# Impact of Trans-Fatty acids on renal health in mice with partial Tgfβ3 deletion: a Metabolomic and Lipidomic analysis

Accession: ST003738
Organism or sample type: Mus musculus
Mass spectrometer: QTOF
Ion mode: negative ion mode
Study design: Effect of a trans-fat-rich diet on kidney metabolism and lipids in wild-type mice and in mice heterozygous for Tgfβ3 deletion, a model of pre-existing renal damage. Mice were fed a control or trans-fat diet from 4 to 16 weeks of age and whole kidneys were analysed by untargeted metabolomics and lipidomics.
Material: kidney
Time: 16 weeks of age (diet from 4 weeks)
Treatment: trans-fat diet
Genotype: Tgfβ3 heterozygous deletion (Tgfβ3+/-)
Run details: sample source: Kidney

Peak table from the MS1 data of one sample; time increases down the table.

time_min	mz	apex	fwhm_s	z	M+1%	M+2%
17.08	976.131	2.9e3	117	1	85	70
17.08	772.582	1.9e3	36	-	-	-
17.08	680.057	1.7e3	85	1	51	-
17.08	930.586	1.1e3	25	-	-	-
17.08	68.996	1.0e3	17	-	-	-
17.08	747.560	1.0e3	9	-	-	-
17.10	224.965	1.6e3	133	-	-	-
17.11	270.972	1.7e3	108	-	-	-
17.11	754.076	1.6e3	109	-	-	-
17.11	121.030	8.6e2	22	-	-	-
17.13	1024.658	1.8e3	16	1	60	-
17.13	859.529	1.0e3	57	-	-	-
17.13	1038.153	9.7e2	62	-	-	-
17.15	1198.803	1.3e3	12	1	78	-
17.15	830.093	9.8e2	107	-	-	-
17.15	962.142	9.6e2	120	-	-	-
17.15	166.865	8.8e2	15	-	-	-
17.18	771.571	2.3e3	23	-	-	-
17.18	527.447	1.7e3	24	1	38	-
17.20	142.993	8.9e2	25	-	-	-
17.21	499.968	9.4e2	11	-	-	-
17.23	727.494	1.4e3	18	-	-	-
17.23	819.621	1.1e3	45	-	-	-
17.23	128.933	1.0e3	23	-	-	-
17.23	722.443	8.8e2	10	-	-	-
17.25	1084.710	1.6e3	10	1	67	-
17.26	704.558	2.0e3	19	1	57	-
17.26	741.511	1.8e3	16	1	48	-
17.28	883.624	3.0e3	56	-	-	-
17.28	760.434	1.8e3	17	1	46	-
17.28	685.562	1.5e3	20	1	49	-
17.28	896.642	1.1e3	19	-	-	-
17.28	703.490	8.9e2	8	-	-	-
17.30	764.385	3.5e3	20	1	45	78
17.30	784.442	3.5e3	17	1	48	-
17.30	770.464	1.6e3	17	1	54	-
17.30	907.609	1.3e3	51	-	-	-
17.30	860.678	1.2e3	19	-	-	-
17.30	209.928	9.2e2	79	-	-	-
17.31	140.900	9.6e2	37	-	-	-
